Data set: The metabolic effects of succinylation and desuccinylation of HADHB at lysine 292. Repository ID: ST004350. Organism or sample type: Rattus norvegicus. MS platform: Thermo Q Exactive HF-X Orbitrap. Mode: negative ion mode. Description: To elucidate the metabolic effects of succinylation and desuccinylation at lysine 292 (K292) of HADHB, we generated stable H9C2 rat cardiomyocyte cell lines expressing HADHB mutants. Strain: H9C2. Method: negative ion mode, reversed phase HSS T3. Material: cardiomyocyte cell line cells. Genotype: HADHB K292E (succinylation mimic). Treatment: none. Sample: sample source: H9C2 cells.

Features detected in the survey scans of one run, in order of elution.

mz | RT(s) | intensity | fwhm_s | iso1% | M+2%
759.6400 | 431 | 1.4e6 | 3 | - | -
342.2661 | 431 | 7.6e5 | 4 | - | -
378.3087 | 431 | 7.5e5 | 4 | - | -
418.2974 | 431 | 7.2e5 | 6 | - | -
148.0509 | 431 | 6.8e5 | 7 | - | -
491.3416 | 431 | 5.1e5 | 4 | - | -
406.2546 | 431 | 4.8e5 | 6 | - | -
210.0776 | 431 | 4.4e5 | 7 | - | -
299.2026 | 431 | 3.1e6 | 3 | - | -
225.1849 | 431 | 2.4e6 | 6 | 17 | -
281.1219 | 431 | 1.3e6 | 3 | - | -
335.2156 | 431 | 5.3e5 | 8 | - | -
386.2353 | 431 | 5.0e5 | 17 | - | -
362.2354 | 432 | 3.7e6 | 18 | 19 | -
333.2207 | 432 | 1.4e6 | 8 | - | -
108.0193 | 432 | 8.1e5 | 5 | - | -
94.0036 | 432 | 7.1e5 | 4 | - | -
158.0459 | 432 | 6.7e5 | 7 | - | -
104.0245 | 432 | 5.8e5 | 7 | - | -
114.0546 | 432 | 5.3e5 | 4 | - | -
160.0618 | 432 | 4.6e5 | 7 | - | -
374.2377 | 432 | 4.3e5 | 14 | - | -
450.2996 | 433 | 9.5e5 | 9 | - | -
725.5247 | 433 | 4.4e5 | 20 | - | -
337.1319 | 433 | 4.3e5 | 3 | - | -
543.2925 | 434 | 4.3e6 | 4 | 43 | 8
225.0888 | 434 | 6.0e5 | 7 | - | -
579.2561 | 434 | 1.5e6 | 4 | - | -
214.1903 | 434 | 1.2e6 | 5 | - | -
275.2179 | 434 | 5.8e5 | 5 | - | -
353.2006 | 435 | 5.2e6 | 14 | - | -
345.2083 | 435 | 1.6e6 | 19 | 19 | -
375.0336 | 435 | 7.5e5 | 20 | - | -
323.2955 | 435 | 5.0e5 | 5 | - | -
465.3038 | 436 | 3.0e6 | 26 | - | -
335.1903 | 436 | 2.2e6 | 13 | 24 | -
599.4974 | 436 | 2.1e6 | 11 | 48 | -
421.2249 | 436 | 1.8e6 | 11 | 23 | -
313.2750 | 436 | 1.0e6 | 8 | - | -
307.1939 | 436 | 9.2e5 | 14 | - | -
483.0395 | 436 | 8.7e5 | 8 | - | -
615.1040 | 436 | 6.7e5 | 15 | - | -
752.7099 | 436 | 4.4e5 | 9 | - | -
411.1507 | 436 | 4.3e5 | 8 | - | -
417.1705 | 437 | 1.4e6 | 3 | - | -
356.2812 | 437 | 1.3e6 | 4 | - | -
525.0515 | 437 | 1.1e6 | 17 | - | -
396.9195 | 437 | 7.5e5 | 9 | - | -
420.9648 | 437 | 7.0e5 | 8 | - | -
368.2790 | 437 | 4.9e5 | 3 | - | -
369.3011 | 437 | 4.3e5 | 10 | - | -
311.2937 | 437 | 4.4e6 | 5 | 24 | -
397.2254 | 437 | 2.0e6 | 11 | 22 | -
398.9175 | 437 | 7.8e5 | 10 | - | -
432.8767 | 437 | 5.2e5 | 11 | 98 | -
313.2371 | 438 | 3.0e6 | 5 | - | -
466.3071 | 438 | 9.8e5 | 21 | - | -
371.2370 | 438 | 6.4e5 | 5 | - | -
333.2100 | 438 | 6.1e5 | 14 | - | -
412.9331 | 438 | 5.2e5 | 10 | - | -
430.8815 | 438 | 5.1e5 | 10 | - | -
762.5149 | 438 | 4.5e5 | 5 | - | -
410.9367 | 438 | 4.3e5 | 8 | - | -
596.5231 | 439 | 5.7e6 | 8 | 37 | 12
131.0351 | 439 | 5.2e6 | 3 | - | -
130.0400 | 439 | 4.2e6 | 4 | - | -
157.0511 | 439 | 2.9e6 | 2 | - | -
118.0398 | 439 | 2.3e6 | 4 | - | -
133.0509 | 439 | 2.2e6 | 2 | - | -
171.0666 | 439 | 2.1e6 | 3 | - | -
132.0555 | 439 | 1.8e6 | 5 | - | -
90.0086 | 439 | 1.6e6 | 4 | - | -
147.0667 | 439 | 1.5e6 | 4 | - | -
159.0659 | 439 | 1.4e6 | 5 | - | -
116.0242 | 439 | 1.3e6 | 4 | - | -
277.1815 | 439 | 1.2e6 | 6 | 22 | -
198.0774 | 439 | 9.2e5 | 12 | - | -
233.1535 | 439 | 8.0e5 | 8 | - | -
83.0238 | 440 | 5.2e6 | 3 | - | -
447.0626 | 440 | 4.9e6 | 8 | 47 | 35
225.0071 | 440 | 3.6e6 | 8 | - | -
536.5047 | 440 | 3.4e6 | 8 | 37 | 8
92.0242 | 440 | 1.5e6 | 5 | - | -
369.1406 | 440 | 1.5e6 | 4 | - | -
393.3357 | 440 | 1.2e6 | 5 | - | -
163.0616 | 440 | 9.4e5 | 4 | - | -
507.0826 | 440 | 8.5e5 | 7 | - | -
443.2477 | 440 | 7.1e5 | 8 | - | -
370.1411 | 440 | 6.7e5 | 4 | - | -
790.5479 | 440 | 6.0e5 | 20 | - | -
226.0071 | 440 | 6.0e5 | 8 | - | -
450.0591 | 440 | 5.9e5 | 4 | - | -
441.2524 | 440 | 5.6e5 | 14 | - | -
277.2164 | 440 | 3.8e6 | 5 | 27 | -
413.2466 | 440 | 3.6e6 | 5 | 24 | 40
251.2006 | 440 | 1.9e6 | 5 | - | -
312.2530 | 440 | 1.8e6 | 5 | 20 | -
339.2886 | 440 | 1.4e6 | 5 | 27 | -
147.0839 | 440 | 9.2e5 | 4 | - | -
615.0964 | 440 | 6.4e5 | 20 | 57 | -
434.9787 | 440 | 5.2e5 | 8 | - | -
227.0043 | 440 | 4.6e5 | 7 | - | -
456.9217 | 440 | 4.5e5 | 8 | - | -
239.1645 | 440 | 4.5e5 | 3 | - | -
314.2154 | 441 | 3.7e6 | 11 | 16 | -
337.1514 | 441 | 5.3e5 | 11 | - | -
422.9606 | 441 | 5.0e5 | 12 | - | -
507.0278 | 441 | 4.4e5 | 13 | - | -
149.0087 | 442 | 1.4e6 | 5 | - | -
497.0902 | 442 | 1.2e6 | 3 | - | -
225.0613 | 442 | 1.0e6 | 4 | - | -
166.0391 | 442 | 6.2e5 | 4 | - | -
507.0339 | 442 | 5.0e5 | 8 | - | -
382.2973 | 442 | 4.5e5 | 4 | - | -
285.2428 | 443 | 2.9e6 | 4 | - | -
358.2971 | 443 | 2.2e6 | 3 | - | -
171.1015 | 443 | 1.4e6 | 4 | - | -
237.1309 | 443 | 1.2e6 | 5 | - | -
349.2054 | 443 | 6.2e5 | 19 | - | -
415.0337 | 443 | 5.5e5 | 13 | - | -
334.2498 | 443 | 1.8e6 | 5 | - | -
353.1727 | 443 | 1.1e6 | 8 | - | -
480.3103 | 443 | 7.9e5 | 24 | - | -
336.2487 | 443 | 5.8e5 | 3 | - | -
344.2445 | 443 | 5.5e5 | 3 | - | -
449.0559 | 443 | 5.1e5 | 8 | - | -
225.2212 | 443 | 4.5e5 | 5 | - | -
505.3103 | 444 | 1.4e6 | 3 | - | -
766.7247 | 444 | 9.6e5 | 4 | - | -
367.2305 | 444 | 6.4e5 | 8 | - | -
386.2353 | 444 | 5.6e5 | 5 | - | -
275.2192 | 444 | 5.5e5 | 8 | - | -
337.2052 | 445 | 3.9e6 | 7 | 18 | -
388.2521 | 445 | 3.0e6 | 16 | 30 | -
378.2132 | 445 | 2.6e6 | 13 | 27 | -
459.4327 | 445 | 2.2e6 | 3 | - | -
289.2356 | 445 | 1.3e6 | 5 | - | -
335.1698 | 445 | 1.2e6 | 8 | 25 | -
653.3009 | 445 | 1.2e6 | 19 | 42 | -
457.4217 | 445 | 1.0e6 | 3 | - | -
376.2512 | 445 | 9.7e5 | 20 | - | -
338.2707 | 445 | 7.9e5 | 5 | - | -
585.0161 | 445 | 7.4e5 | 14 | 44 | -
424.9524 | 445 | 7.0e5 | 11 | - | -
361.2053 | 445 | 5.7e5 | 5 | - | -
470.9313 | 445 | 5.0e5 | 14 | - | -
351.1644 | 446 | 3.9e6 | 8 | 21 | -
281.2107 | 446 | 1.3e6 | 5 | - | -
441.9661 | 446 | 8.4e5 | 13 | - | -
326.2710 | 446 | 5.9e5 | 4 | - | -
426.9484 | 446 | 5.7e5 | 10 | - | -
287.2223 | 446 | 4.6e5 | 5 | - | -
436.9720 | 447 | 2.3e6 | 13 | - | -
633.2080 | 447 | 1.4e6 | 5 | 32 | 78
599.2472 | 447 | 1.2e6 | 9 | 40 | 69
631.2108 | 447 | 1.0e6 | 5 | - | -
467.9803 | 447 | 8.9e5 | 6 | - | -
438.9688 | 447 | 4.9e6 | 13 | 16 | -
505.1701 | 447 | 9.3e5 | 27 | - | -
597.2518 | 447 | 9.2e5 | 8 | - | -
465.9812 | 447 | 8.7e5 | 12 | - | -
440.3388 | 447 | 8.6e5 | 4 | - | -
280.8137 | 447 | 7.8e5 | 5 | - | -
448.9952 | 447 | 7.3e5 | 11 | - | -
357.0122 | 447 | 6.3e5 | 14 | - | -
282.8097 | 447 | 5.8e5 | 4 | - | -
450.9927 | 447 | 5.5e5 | 15 | - | -
476.3404 | 447 | 5.3e5 | 16 | - | -
609.5336 | 447 | 4.7e5 | 4 | - | -
327.2891 | 447 | 4.3e5 | 12 | - | -
463.0114 | 448 | 5.1e6 | 11 | 16 | 86
461.0128 | 448 | 2.9e6 | 11 | 19 | -
309.2432 | 448 | 1.9e6 | 4 | 20 | -
467.0059 | 448 | 1.9e6 | 11 | - | -
472.9281 | 448 | 1.5e6 | 14 | - | -
439.3378 | 448 | 1.3e6 | 4 | - | -
384.3120 | 448 | 1.1e6 | 3 | - | -
487.1574 | 448 | 1.1e6 | 17 | - | -
385.2523 | 448 | 1.1e6 | 7 | - | -
409.1705 | 448 | 1.0e6 | 4 | - | -
377.1813 | 448 | 8.5e5 | 8 | - | -
360.2677 | 448 | 8.4e5 | 5 | - | -
265.2532 | 448 | 8.3e5 | 3 | - | -
496.9707 | 448 | 8.2e5 | 11 | - | -
647.1071 | 448 | 8.0e5 | 5 | - | -
466.0162 | 448 | 6.6e5 | 8 | - | -
649.1086 | 448 | 6.5e5 | 5 | - | -
278.8165 | 448 | 5.2e5 | 5 | - | -
400.9930 | 448 | 5.2e5 | 13 | - | -
341.3055 | 450 | 6.9e5 | 6 | - | -
285.1887 | 450 | 5.1e5 | 14 | - | -
478.9180 | 450 | 4.5e5 | 12 | - | -
431.0461 | 450 | 4.5e6 | 10 | 15 | 35
427.0524 | 450 | 4.4e6 | 11 | 19 | -
358.2426 | 450 | 3.2e6 | 5 | 21 | -
297.0472 | 450 | 2.7e6 | 6 | - | -
313.0787 | 450 | 2.3e6 | 8 | - | -
381.2313 | 450 | 1.5e6 | 11 | - | -
443.2238 | 450 | 1.2e6 | 5 | - | -
437.2897 | 450 | 1.1e6 | 6 | - | -
363.1843 | 450 | 9.9e5 | 5 | - | -
498.9696 | 450 | 8.0e5 | 11 | - | -
250.1441 | 450 | 7.7e5 | 10 | - | -
314.0781 | 450 | 6.6e5 | 9 | - | -
91.0209 | 450 | 6.3e5 | 11 | - | -
255.1960 | 450 | 6.3e5 | 12 | - | -
136.8616 | 450 | 6.0e5 | 33 | - | -
623.2504 | 450 | 5.8e5 | 3 | - | -
369.0274 | 450 | 5.5e5 | 8 | - | -
349.2405 | 450 | 5.1e5 | 11 | - | -
87.0024 | 450 | 4.6e5 | 11 | - | -
315.0750 | 450 | 4.6e5 | 6 | - | -
337.1977 | 451 | 2.0e6 | 22 | 21 | -
321.2073 | 451 | 1.5e6 | 14 | - | -
474.9269 | 451 | 1.4e6 | 14 | - | -
476.9215 | 451 | 9.7e5 | 14 | - | -
446.3764 | 451 | 8.4e5 | 5 | - | -
311.2936 | 451 | 8.0e5 | 6 | - | -
432.0235 | 451 | 6.6e5 | 13 | - | -
364.2196 | 451 | 5.2e5 | 11 | - | -
434.0204 | 451 | 4.7e5 | 6 | - | -
405.0072 | 452 | 5.0e6 | 8 | 17 | 88
440.9646 | 452 | 4.6e6 | 14 | - | -
403.0107 | 452 | 2.8e6 | 6 | 13 | -
442.9593 | 452 | 2.7e6 | 14 | 13 | 33
409.0012 | 452 | 2.1e6 | 6 | 14 | -
347.2244 | 452 | 1.8e6 | 20 | - | -
355.2846 | 452 | 1.5e6 | 4 | - | -
559.4907 | 452 | 1.2e6 | 3 | - | -
394.1908 | 452 | 9.5e5 | 10 | - | -
393.2141 | 452 | 8.9e5 | 8 | 33 | -
354.2030 | 452 | 5.0e5 | 4 | - | -
392.2284 | 452 | 4.7e5 | 11 | - | -
506.1709 | 452 | 4.6e5 | 17 | - | -
265.2168 | 452 | 4.6e5 | 11 | - | -
430.0527 | 453 | 1.1e6 | 11 | - | -
425.2580 | 453 | 5.6e5 | 12 | - | -
500.9670 | 453 | 4.9e5 | 10 | - | -
409.2046 | 453 | 4.8e5 | 8 | - | -
157.0512 | 453 | 5.2e6 | 5 | - | -
118.0397 | 453 | 4.2e6 | 5 | - | -
133.0507 | 453 | 3.9e6 | 5 | - | -
120.0555 | 453 | 3.9e6 | 5 | - | -
171.0667 | 453 | 3.0e6 | 5 | - | -
186.0772 | 453 | 2.9e6 | 5 | - | -
121.0506 | 453 | 2.2e6 | 5 | - | -
134.0348 | 453 | 2.1e6 | 6 | - | -
107.0242 | 453 | 1.7e6 | 4 | - | -
109.0395 | 453 | 1.7e6 | 4 | - | -
205.0727 | 453 | 1.7e6 | 5 | - | -
144.0559 | 453 | 1.2e6 | 6 | - | -
372.2558 | 453 | 6.4e5 | 3 | - | -
160.0619 | 453 | 5.1e5 | 6 | - | -
431.0972 | 453 | 4.4e5 | 26 | - | -
291.2320 | 454 | 1.8e6 | 4 | - | -
104.0245 | 454 | 1.4e6 | 4 | - | -
384.2583 | 454 | 7.2e5 | 5 | - | -
159.0299 | 454 | 5.6e5 | 6 | - | -
171.1377 | 454 | 5.2e5 | 19 | - | -
200.0570 | 454 | 4.3e5 | 5 | - | -
95.0240 | 454 | 4.3e5 | 7 | - | -
363.2211 | 455 | 2.0e6 | 12 | - | -
325.2387 | 455 | 7.0e5 | 4 | - | -
119.0337 | 456 | 5.4e6 | 4 | - | -
90.0085 | 456 | 3.6e6 | 5 | - | -
92.0242 | 456 | 3.4e6 | 5 | - | -
158.0459 | 456 | 1.5e6 | 5 | - | -
155.0349 | 456 | 1.1e6 | 5 | - | -
135.0298 | 456 | 1.0e6 | 6 | - | -
93.0081 | 456 | 9.2e5 | 5 | - | -
94.0036 | 456 | 8.1e5 | 5 | - | -
406.2749 | 456 | 8.0e5 | 4 | - | -
229.2029 | 456 | 7.1e5 | 10 | - | -
120.0192 | 456 | 5.4e5 | 4 | - | -
179.0558 | 456 | 5.4e5 | 4 | - | -
372.2215 | 456 | 4.9e5 | 5 | - | -
157.0861 | 456 | 4.7e5 | 11 | - | -
116.0342 | 456 | 4.3e5 | 17 | - | -
225.0886 | 456 | 1.7e6 | 7 | - | -
96.9588 | 456 | 1.2e6 | 3 | - | -
361.2422 | 456 | 1.1e6 | 13 | - | -
237.0894 | 456 | 1.0e6 | 6 | - | -
348.2268 | 456 | 5.1e5 | 23 | - | -
266.1156 | 456 | 4.5e5 | 4 | - | -
774.5348 | 457 | 2.7e6 | 21 | - | -
285.2428 | 457 | 2.3e6 | 7 | 15 | -
609.5096 | 457 | 1.3e6 | 5 | 54 | -
397.2251 | 457 | 9.8e5 | 5 | - | -
764.5190 | 457 | 6.6e5 | 10 | - | -
768.5519 | 457 | 4.7e5 | 10 | - | -
427.2986 | 457 | 4.6e5 | 4 | - | -
295.2279 | 458 | 4.1e6 | 5 | 21 | -
559.4903 | 458 | 3.4e6 | 4 | 34 | -
571.4930 | 458 | 3.4e6 | 4 | - | -
724.5208 | 458 | 1.5e6 | 6 | 31 | -
766.5373 | 458 | 1.3e6 | 5 | - | -
392.1927 | 458 | 9.9e5 | 12 | - | -
557.4780 | 458 | 8.6e5 | 4 | - | -
701.5280 | 458 | 5.6e5 | 36 | - | -
311.2585 | 459 | 4.7e6 | 4 | 19 | -
379.1984 | 459 | 3.0e6 | 9 | 27 | 9
509.2866 | 459 | 2.3e6 | 19 | - | -
428.2812 | 459 | 2.1e6 | 3 | - | -
335.2260 | 459 | 1.6e6 | 16 | 24 | -
344.2433 | 459 | 1.3e6 | 6 | - | -
362.2378 | 459 | 9.0e5 | 14 | - | -
736.5279 | 459 | 7.9e5 | 6 | - | -
752.5564 | 459 | 7.0e5 | 5 | - | -
378.2334 | 459 | 4.6e5 | 5 | - | -
408.1699 | 459 | 4.5e5 | 9 | - | -
323.2580 | 459 | 3.4e6 | 5 | 24 | -
313.2756 | 459 | 2.0e6 | 5 | 22 | -
279.2687 | 459 | 2.0e6 | 5 | 26 | -
354.3013 | 459 | 5.4e5 | 5 | - | -
583.4925 | 459 | 4.4e5 | 8 | - | -
172.0618 | 460 | 5.2e6 | 8 | - | -
186.0772 | 460 | 4.8e6 | 6 | - | -
171.0666 | 460 | 4.6e6 | 6 | - | -
147.0666 | 460 | 4.4e6 | 6 | - | -
213.0888 | 460 | 3.8e6 | 11 | - | -
121.0506 | 460 | 3.5e6 | 5 | - | -
159.0669 | 460 | 3.0e6 | 7 | - | -
225.0884 | 460 | 2.6e6 | 3 | - | -
106.0328 | 460 | 1.8e6 | 7 | - | -
237.0894 | 460 | 1.7e6 | 7 | - | -
91.0207 | 460 | 1.1e6 | 3 | - | -
149.0088 | 461 | 2.9e6 | 5 | - | -
411.1493 | 461 | 1.3e6 | 4 | 33 | -
300.0260 | 461 | 1.2e6 | 13 | - | -
719.1472 | 461 | 1.1e6 | 5 | 59 | 104
167.0368 | 461 | 1.1e6 | 5 | - | -
221.1030 | 461 | 8.8e5 | 4 | - | -
521.0831 | 461 | 6.4e5 | 5 | - | -
301.0228 | 461 | 6.2e5 | 4 | - | -
454.9784 | 461 | 4.9e5 | 21 | - | -
299.2577 | 462 | 4.1e6 | 5 | 17 | -
325.2733 | 462 | 3.3e6 | 5 | 19 | -
399.2679 | 462 | 2.0e6 | 11 | 26 | -
87.0078 | 462 | 1.9e6 | 15 | - | -
166.0392 | 462 | 1.3e6 | 5 | - | -
433.0436 | 462 | 8.1e5 | 8 | - | -
225.0617 | 462 | 6.2e5 | 5 | - | -
391.2338 | 462 | 5.8e5 | 14 | - | -
421.0190 | 462 | 5.7e5 | 17 | - | -
790.5480 | 462 | 5.0e5 | 3 | 62 | -
441.0685 | 462 | 4.9e5 | 12 | - | -
116.0241 | 462 | 2.6e6 | 5 | - | -
415.3064 | 462 | 1.9e6 | 5 | 27 | -
306.2519 | 462 | 1.8e6 | 5 | - | -
143.0349 | 462 | 1.3e6 | 6 | - | -
375.1841 | 462 | 1.1e6 | 4 | - | -
313.2190 | 462 | 4.6e5 | 4 | - | -
339.3253 | 463 | 3.1e6 | 7 | 27 | -
310.2205 | 463 | 2.2e6 | 5 | 20 | -
341.2698 | 463 | 1.8e6 | 7 | 24 | -
443.0644 | 463 | 9.3e5 | 11 | - | -
271.2093 | 463 | 7.6e5 | 14 | - | -
419.0212 | 463 | 7.6e5 | 26 | - | -
445.0632 | 463 | 5.3e5 | 7 | - | -
384.3120 | 464 | 1.3e6 | 5 | 28 | -
101.0232 | 464 | 6.9e5 | 14 | - | -
372.2555 | 464 | 6.1e5 | 5 | - | -
85.0032 | 464 | 4.7e5 | 12 | - | -
477.0277 | 464 | 4.3e5 | 12 | - | -
402.3000 | 465 | 4.7e5 | 3 | - | -
365.3415 | 465 | 3.7e6 | 6 | 25 | -
335.1536 | 465 | 3.0e6 | 4 | 24 | -
307.1207 | 465 | 2.4e6 | 5 | 25 | -
387.1619 | 465 | 2.0e6 | 5 | 28 | 41
711.2844 | 465 | 1.5e6 | 4 | 32 | -
93.0002 | 465 | 1.1e6 | 4 | - | -
573.1096 | 465 | 8.4e5 | 3 | - | -
291.2319 | 465 | 4.8e5 | 8 | - | -
381.2470 | 465 | 4.7e5 | 14 | - | -
353.3044 | 465 | 4.6e5 | 10 | - | -
91.0208 | 466 | 2.7e6 | 5 | - | -
297.0470 | 466 | 2.0e6 | 12 | 28 | -
571.1121 | 466 | 1.2e6 | 4 | - | -
572.1100 | 466 | 8.3e5 | 3 | - | -
250.1438 | 466 | 7.4e5 | 12 | - | -
481.3320 | 467 | 1.0e6 | 3 | - | -
171.1378 | 467 | 9.4e5 | 13 | - | -
435.0606 | 467 | 9.1e5 | 7 | - | -
329.2319 | 467 | 8.4e5 | 12 | - | -
281.2381 | 467 | 6.5e5 | 3 | - | -
414.2674 | 467 | 5.8e5 | 6 | - | -
790.5481 | 467 | 4.5e5 | 6 | - | -
341.3074 | 468 | 9.3e5 | 5 | - | -
322.2745 | 468 | 5.5e5 | 4 | - | -
313.2371 | 468 | 1.3e6 | 9 | - | -
133.0507 | 469 | 5.8e6 | 6 | - | -
157.0512 | 469 | 5.7e6 | 4 | - | -
92.0242 | 469 | 4.3e6 | 8 | - | -
118.0397 | 469 | 4.3e6 | 11 | - | -
120.0555 | 469 | 3.9e6 | 8 | - | -
186.0773 | 469 | 3.8e6 | 3 | - | -
213.0889 | 469 | 3.5e6 | 8 | - | -
171.0667 | 469 | 3.3e6 | 4 | - | -
147.0666 | 469 | 3.2e6 | 8 | 11 | -
116.0241 | 469 | 3.0e6 | 4 | - | -
